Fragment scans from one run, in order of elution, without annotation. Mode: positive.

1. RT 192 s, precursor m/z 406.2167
133.089 100; 249.119 99; 177.112 97; 106.050 87; 347.185 82; 245.119 78; 182.949 75; 252.078 75; 169.108 73; 322.975 69

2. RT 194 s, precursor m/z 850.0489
808.007 100; 675.991 20; 319.932 17; 809.007 16; 323.173 11; 359.939 6; 676.994 6; 627.284 6; 363.238 5; 571.866 5

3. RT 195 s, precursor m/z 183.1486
183.151 100; 156.136 71; 159.971 70; 97.968 26; 99.047 17; 113.962 16; 153.058 16; 157.144 15; 127.111 15; 147.074 14

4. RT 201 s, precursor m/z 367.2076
367.205 100; 251.124 47; 365.138 47; 365.193 30; 309.157 14; 97.065 7; 252.127 7; 265.141 6; 333.157 6; 209.074 6

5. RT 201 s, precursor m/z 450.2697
133.084 100; 177.110 90; 181.048 58; 447.260 55; 185.116 54; 327.217 54; 175.035 52; 265.168 47; 89.060 46; 243.151 46

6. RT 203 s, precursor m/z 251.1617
251.161 100; 193.120 15; 227.967 11; 197.012 11; 113.061 9; 249.108 9; 166.995 9; 226.994 7; 176.037 3

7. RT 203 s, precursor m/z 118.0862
118.085 100; 108.961 15

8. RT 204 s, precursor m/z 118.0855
118.087 100; 118.119 20; 117.055 19; 118.049 5

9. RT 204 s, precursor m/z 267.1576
267.156 100; 191.106 23; 183.100 21; 265.142 18; 215.177 17; 248.153 17; 203.142 16; 249.191 15; 244.025 13; 237.221 12

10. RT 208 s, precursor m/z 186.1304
163.114 100; 181.133 52; 164.120 34; 99.047 22; 145.101 21; 169.085 17; 146.105 16; 100.061 14; 167.065 5

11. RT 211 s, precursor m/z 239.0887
239.087 100; 109.102 28; 85.102 22; 149.023 20; 99.987 18; 113.130 16; 180.066 16; 193.159 13; 163.075 9; 175.866 6

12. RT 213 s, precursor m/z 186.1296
163.116 100; 186.129 100; 181.958 32; 181.127 31; 125.986 22; 169.126 18; 125.099 17; 167.004 14; 75.027 11; 162.973 5

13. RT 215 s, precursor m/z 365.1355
365.140 100; 215.126 37; 148.122 16; 204.074 15; 286.116 15; 83.087 15; 363.204 14; 245.166 11; 200.131 10; 177.084 10

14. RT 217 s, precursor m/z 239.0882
95.092 100; 129.553 29

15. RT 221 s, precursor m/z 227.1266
227.125 100; 209.154 22; 149.064 18; 181.127 18; 219.046 17; 96.088 16; 99.043 13; 129.067 13; 183.097 12; 211.094 12

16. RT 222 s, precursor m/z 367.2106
365.135 100; 367.206 86; 365.199 53; 365.222 41; 99.039 25; 225.113 23; 142.949 21; 322.242 20; 178.086 20; 348.229 20

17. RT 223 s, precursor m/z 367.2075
367.205 100; 365.136 90; 365.196 47; 305.172 22; 153.088 20; 225.103 19; 365.231 19; 95.082 16; 275.157 15; 365.397 15

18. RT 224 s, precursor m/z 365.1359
365.137 100; 225.113 27; 363.177 26; 303.226 19; 265.143 16; 191.112 14; 363.212 13; 205.168 11; 309.234 11; 175.112 11

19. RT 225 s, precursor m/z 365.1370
365.137 100; 363.185 31; 219.137 31; 123.041 26; 210.162 22; 215.104 20; 221.019 19; 195.127 18; 363.224 18; 347.218 17

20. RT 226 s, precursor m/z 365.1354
365.138 100; 175.134 13; 339.132 12; 275.124 12; 308.148 12; 251.085 11; 183.030 10; 293.201 10; 257.190 10; 206.088 9

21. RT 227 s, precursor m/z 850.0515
807.997 100; 850.052 30; 809.008 20; 675.980 14; 299.924 8; 543.959 7; 250.908 7; 319.936 6; 249.154 5; 563.970 5

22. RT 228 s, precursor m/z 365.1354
365.134 100; 167.070 35; 307.154 19; 275.199 17; 363.178 17; 215.134 14; 143.105 13; 327.190 13; 165.086 13; 239.073 10

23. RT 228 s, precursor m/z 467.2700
467.272 100; 465.249 29; 100.076 20; 226.096 19; 179.137 17; 327.130 16; 447.252 16; 265.137 16; 449.237 15; 223.130 15

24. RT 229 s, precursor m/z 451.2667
451.262 100; 449.233 39; 299.080 23; 189.057 20; 232.131 18; 173.096 15; 237.095 15; 173.139 14; 281.140 14; 251.126 14

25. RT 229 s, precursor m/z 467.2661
467.265 100; 465.249 87; 316.042 20; 308.147 19; 325.161 17; 135.029 16; 449.265 15; 175.142 15; 317.103 15; 393.212 14

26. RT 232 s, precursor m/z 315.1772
149.058 100; 253.123 49; 295.136 45; 106.036 34; 149.102 33; 254.114 25; 216.124 23; 233.070 22; 288.131 22; 163.018 20

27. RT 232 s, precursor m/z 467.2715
467.272 100; 465.246 24; 225.115 9; 222.149 9; 185.085 9; 175.039 8; 423.181 7; 139.045 6; 449.274 6; 305.099 6

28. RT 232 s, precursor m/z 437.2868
437.288 100; 435.263 18; 435.191 13; 225.116 11; 189.042 11; 119.050 10; 167.062 9; 140.066 8; 180.050 7; 239.006 7

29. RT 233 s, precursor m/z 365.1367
365.135 100; 363.211 23; 182.056 18; 363.173 17; 99.044 17; 197.084 15; 167.070 13; 243.090 12; 264.134 11; 307.242 11

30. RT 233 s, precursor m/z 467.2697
467.274 100; 465.243 16; 193.115 15; 465.290 12; 449.254 12; 239.099 11; 205.181 10; 363.218 10; 97.064 10; 291.151 9

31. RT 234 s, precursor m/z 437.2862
437.283 100; 435.271 42; 435.237 17; 201.160 12; 189.122 11; 241.036 11; 225.099 10; 133.083 9; 413.079 9; 236.141 9

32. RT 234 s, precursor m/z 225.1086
225.107 100; 197.030 10; 97.098 8; 97.064 8; 159.971 8; 209.122 7; 141.961 7; 205.817 7; 182.026 7

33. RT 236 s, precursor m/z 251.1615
251.160 100; 229.993 12; 115.957 9; 233.147 9; 234.161 7; 215.090 6; 195.108 5; 139.007 5; 193.083 4; 229.015 3

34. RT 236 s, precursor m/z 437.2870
437.288 100; 435.268 30; 178.116 14; 419.268 11; 183.101 10; 317.183 10; 163.075 9; 360.257 9; 420.274 9; 300.087 9

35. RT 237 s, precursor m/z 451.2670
451.265 100; 449.263 31; 449.204 19; 310.169 15; 393.222 14; 156.081 13; 167.067 11; 161.057 10; 334.161 10; 167.111 10

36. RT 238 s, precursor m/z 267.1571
267.154 100; 95.084 30; 149.092 15; 177.130 15; 83.084 14; 177.096 14; 251.198 14; 225.102 12; 206.089 11; 179.136 11

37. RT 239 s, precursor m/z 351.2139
351.211 100; 349.198 20; 113.062 7; 305.078 6; 190.101 5; 204.106 5; 281.184 5; 323.192 5; 199.092 4; 335.118 4

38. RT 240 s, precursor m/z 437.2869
437.282 100; 435.229 57; 435.270 31; 403.082 13; 210.084 13; 167.067 13; 281.109 12; 199.135 11; 227.125 10; 258.149 10

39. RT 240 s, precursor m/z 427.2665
427.270 100; 107.084 16; 123.047 12; 393.263 12; 425.221 12; 95.087 11; 196.052 11; 293.201 10; 169.087 9; 376.172 9

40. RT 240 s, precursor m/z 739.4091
401.283 100; 569.155 85; 260.088 73; 141.085 71; 340.141 68; 91.056 66; 168.083 66; 425.234 63; 337.242 59; 161.131 58

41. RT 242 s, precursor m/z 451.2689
451.262 100; 449.256 27; 393.220 19; 335.197 18; 179.101 15; 225.105 15; 336.187 14; 235.104 12; 297.172 12; 139.113 11

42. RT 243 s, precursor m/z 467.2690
467.270 100; 465.254 40; 251.124 39; 143.106 19; 234.124 17; 342.012 16; 95.053 16; 355.080 15; 198.126 15; 252.126 15

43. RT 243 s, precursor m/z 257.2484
164.079 100; 163.077 70; 109.101 51; 105.032 48; 169.164 46; 215.125 40; 199.067 28; 199.177 28; 238.218 28; 215.088 24

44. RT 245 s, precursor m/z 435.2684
435.269 100; 433.240 13; 114.103 13; 182.084 12; 375.254 11; 231.116 10; 85.038 10; 204.146 10; 133.102 10; 208.068 9

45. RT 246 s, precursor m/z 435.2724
435.269 100; 433.257 13; 433.219 8; 335.180 7; 206.066 7; 249.184 6; 417.215 6; 135.111 5; 193.086 5; 252.164 5

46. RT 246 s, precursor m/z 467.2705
467.265 100; 465.264 31; 251.124 26; 309.172 22; 249.048 22; 265.145 14; 252.125 13; 307.185 12; 449.256 11; 351.233 11

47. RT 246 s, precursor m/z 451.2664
451.267 100; 449.258 29; 335.181 19; 377.190 9; 250.152 9; 261.113 9; 393.221 8; 135.114 8; 213.137 7; 393.245 7

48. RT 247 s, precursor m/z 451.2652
451.264 100; 449.260 29; 309.168 18; 335.183 17; 291.159 13; 181.125 12; 268.123 10; 238.970 10; 217.020 10; 377.191 10

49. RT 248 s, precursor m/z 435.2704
435.269 100; 433.253 12; 335.180 11; 375.238 9; 118.079 9; 433.305 8; 233.003 8; 225.071 8; 247.137 7; 229.042 7

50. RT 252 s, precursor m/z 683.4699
353.231 100; 183.142 15; 139.111 14; 193.118 13; 355.228 13; 137.063 12; 340.131 12; 107.049 12; 292.143 11; 360.225 11

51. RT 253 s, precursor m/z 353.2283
353.225 100; 351.210 21; 351.175 14; 351.252 11; 285.163 7; 197.076 7; 291.136 6; 171.099 6; 312.185 6; 293.133 6

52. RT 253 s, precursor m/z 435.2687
435.273 100; 433.255 13; 433.209 12; 90.092 11; 373.155 11; 225.071 10; 193.087 10; 219.149 9; 284.188 9; 304.162 9

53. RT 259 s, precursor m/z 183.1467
159.972 100; 115.977 34; 177.982 30; 97.969 30; 131.972 29; 141.961 28; 161.974 23; 183.143 19; 116.029 5

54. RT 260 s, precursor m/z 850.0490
808.001 100; 850.056 34; 809.009 20; 216.954 9; 319.927 8; 230.941 7; 451.960 7; 675.988 6; 193.124 6; 460.991 6

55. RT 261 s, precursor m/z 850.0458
807.999 100; 850.054 39; 809.012 19; 563.983 15; 675.965 12; 431.947 10; 236.961 8; 544.952 7; 306.044 6; 339.941 6

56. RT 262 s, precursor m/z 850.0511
808.004 100; 850.040 55; 809.012 13; 675.977 9; 563.959 8; 101.063 8; 319.933 7; 154.105 7; 676.970 6; 216.952 6

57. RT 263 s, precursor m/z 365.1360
365.135 100; 251.133 16; 167.074 12; 279.030 11; 305.140 11; 363.179 11; 203.078 10; 161.095 9; 320.168 9; 185.026 9

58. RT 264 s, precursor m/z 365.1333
249.117 100; 249.266 79; 363.210 79; 128.997 74; 232.992 59; 123.086 58; 289.076 55; 239.168 51; 89.060 47; 267.162 47

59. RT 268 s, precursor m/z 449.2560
449.256 100; 99.044 22; 431.226 18; 447.246 17; 99.117 15; 86.097 15; 123.078 13; 212.146 12; 421.927 12; 95.044 11

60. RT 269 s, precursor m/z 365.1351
363.176 100; 133.099 85; 255.091 82; 81.012 81; 317.200 77; 267.262 76; 80.945 71; 107.087 71; 167.063 70; 189.126 67

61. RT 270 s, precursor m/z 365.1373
365.132 100; 363.216 26; 305.173 23; 191.074 22; 144.980 20; 263.161 18; 363.266 18; 147.115 15; 300.152 15; 184.073 14

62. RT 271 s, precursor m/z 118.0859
118.086 100; 118.122 24

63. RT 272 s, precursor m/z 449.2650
449.264 100; 447.249 23; 280.169 20; 245.138 19; 123.044 17; 430.232 17; 447.273 17; 349.191 16; 425.052 16; 163.077 15

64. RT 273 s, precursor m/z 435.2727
435.268 100; 433.241 21; 221.077 18; 303.118 11; 183.136 10; 291.199 10; 379.814 10; 268.085 9; 377.141 8; 389.242 8

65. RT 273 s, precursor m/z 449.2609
449.261 100; 391.250 44; 447.271 24; 447.228 21; 116.071 21; 431.246 20; 279.166 20; 223.088 19; 109.067 18; 109.103 18

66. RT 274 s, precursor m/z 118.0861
118.087 100; 77.019 14

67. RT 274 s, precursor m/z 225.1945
225.196 100; 123.079 16; 207.137 15; 149.136 14

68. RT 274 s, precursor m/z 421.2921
421.291 100; 419.274 33; 419.239 33; 339.234 12; 403.229 10; 167.104 9; 163.041 9; 93.068 8; 307.090 8; 186.966 7

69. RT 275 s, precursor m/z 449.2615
447.278 100; 175.111 32; 166.066 25; 139.049 25; 391.200 24; 213.090 22; 307.145 21; 193.062 20; 233.118 20; 431.216 20

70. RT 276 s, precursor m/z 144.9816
121.967 100; 144.983 61; 127.035 31; 131.966 21; 127.077 17; 131.932 4

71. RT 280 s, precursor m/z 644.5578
240.229 100; 343.295 47; 344.285 44; 303.258 34; 365.284 28; 387.261 28; 197.113 27; 291.200 27; 316.225 26; 163.072 24

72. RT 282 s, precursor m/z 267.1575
267.155 100; 250.975 19; 191.181 17; 180.090 15; 227.202 14; 207.066 11; 111.114 7; 210.079 6; 245.122 6

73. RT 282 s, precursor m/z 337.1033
337.101 100; 335.216 59; 317.200 6; 243.096 5; 335.173 5; 335.261 5; 301.049 4; 313.148 3; 177.077 3; 295.123 3

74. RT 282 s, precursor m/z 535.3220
535.325 100; 533.294 54; 518.326 36; 184.072 34; 533.212 14; 533.251 14; 519.311 13; 319.237 11; 293.170 10; 332.020 10

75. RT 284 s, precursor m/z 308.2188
306.203 100; 107.082 86; 112.051 86; 171.017 80; 262.182 79; 194.120 76; 267.034 74; 287.106 66; 118.088 64; 281.049 57

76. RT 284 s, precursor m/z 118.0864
118.086 100; 113.938 18

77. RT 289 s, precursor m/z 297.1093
257.245 100; 142.937 98; 268.147 68; 155.110 58; 275.261 54; 256.033 51; 261.153 50; 185.163 43; 239.235 40; 261.186 38

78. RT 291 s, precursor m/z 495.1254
495.123 100; 493.284 24; 95.083 22; 493.317 22; 335.187 21; 311.129 21; 171.127 20; 235.050 20; 251.132 19; 415.236 19

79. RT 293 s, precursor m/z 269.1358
267.157 100; 250.123 69; 190.131 65; 107.088 63; 195.073 60; 195.135 50; 158.997 47; 240.228 45; 229.219 44; 235.206 44

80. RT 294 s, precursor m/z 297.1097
297.107 100; 167.117 20; 255.232 19; 142.938 19; 280.265 18; 257.246 17; 139.108 14; 195.173 12; 107.083 12; 178.159 11

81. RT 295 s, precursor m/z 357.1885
357.185 100; 254.247 31; 165.131 11; 277.183 10; 125.096 8; 141.089 7; 341.241 7; 219.077 6; 246.236 6; 352.879 6

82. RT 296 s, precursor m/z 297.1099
297.107 100; 280.261 30; 257.248 15; 262.247 12; 281.268 12; 167.109 9; 251.163 9; 278.245 8; 275.264 8; 142.939 7

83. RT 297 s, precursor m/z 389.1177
251.001 100; 252.997 74; 211.928 65; 174.992 64; 329.002 63; 98.984 61; 327.008 46; 384.108 38; 366.105 29; 176.989 28

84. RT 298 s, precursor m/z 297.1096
297.110 100; 280.261 22; 239.234 16; 142.937 15; 279.231 14; 179.178 13; 104.073 13; 257.245 11; 251.255 11; 125.058 11

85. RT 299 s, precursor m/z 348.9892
348.993 100; 98.982 40; 345.127 28; 224.179 20; 313.205 20; 286.143 18; 347.217 16; 245.200 16; 165.089 15; 274.184 15

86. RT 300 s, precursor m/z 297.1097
297.112 100; 142.936 14; 108.051 11; 275.255 10; 258.252 8; 239.226 6; 279.289 5; 294.908 3

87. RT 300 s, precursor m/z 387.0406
251.001 100; 327.007 87; 98.985 78; 174.993 76; 329.007 58; 252.998 36; 366.102 22; 229.940 20; 328.006 16; 284.154 11

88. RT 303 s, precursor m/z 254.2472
254.245 100; 219.211 17; 237.221 17; 98.979 14; 126.101 10; 236.234 9; 183.176 9; 224.252 8; 193.082 8; 206.882 8

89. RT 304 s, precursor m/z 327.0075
98.983 100; 174.988 85; 252.996 68; 250.999 66; 205.019 30; 285.273 26; 325.204 24; 236.244 22; 266.259 22; 80.947 20

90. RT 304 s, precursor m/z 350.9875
350.985 100; 348.993 67; 349.195 21; 101.055 18; 294.140 16; 171.135 16; 327.155 15; 315.243 15; 299.047 13; 333.173 13

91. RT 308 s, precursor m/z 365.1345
292.202 100; 263.134 90; 363.221 81; 191.064 71; 230.003 69; 308.193 59; 348.214 58; 249.060 57; 337.099 56; 181.094 46

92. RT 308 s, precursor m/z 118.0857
118.085 100; 118.122 50; 117.058 14; 118.177 4

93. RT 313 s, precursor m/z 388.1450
365.134 100; 341.125 82; 383.141 26; 250.996 19; 268.262 17; 195.086 16; 190.957 16; 366.126 16; 342.130 15; 359.129 15

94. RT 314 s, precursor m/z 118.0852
118.087 100; 118.124 14; 117.068 13

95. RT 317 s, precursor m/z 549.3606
549.360 100; 261.162 2; 115.079 2; 314.722 2; 247.934 2; 259.222 2; 230.151 2; 249.188 2; 288.167 1; 546.423 1

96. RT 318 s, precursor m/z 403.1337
398.125 100; 380.125 38; 259.133 37; 375.114 35; 237.110 26; 239.234 24; 115.073 23; 305.177 23; 131.970 22; 328.216 22

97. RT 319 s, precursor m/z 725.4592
725.469 100; 213.121 18; 586.451 16; 339.237 15; 245.149 13; 723.369 13; 309.172 12; 416.196 12; 244.229 12; 296.180 12

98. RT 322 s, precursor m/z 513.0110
206.983 100; 282.990 33; 435.007 29; 437.004 25; 513.011 20; 358.999 19; 511.014 15; 360.996 14; 284.986 8; 439.003 5

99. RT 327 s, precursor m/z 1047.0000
534.990 100; 532.996 71; 536.987 33; 535.996 18; 380.980 18; 533.996 14; 456.985 12; 210.955 11; 538.997 10; 382.980 7

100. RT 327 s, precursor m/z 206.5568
105.034 100; 106.036 21; 160.990 20; 195.054 10; 178.998 9; 105.066 7; 197.019 6; 147.081 6; 161.995 4; 134.983 3

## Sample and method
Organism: Homo sapiens
Mass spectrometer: maXis
Preparation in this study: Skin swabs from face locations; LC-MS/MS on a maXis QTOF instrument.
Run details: treatment: no cleanser (washout, water only); time: end of washout, week 4; material: facial skin swab
Project: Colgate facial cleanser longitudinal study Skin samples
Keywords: Facial cleanser, skin, temporal
Accession: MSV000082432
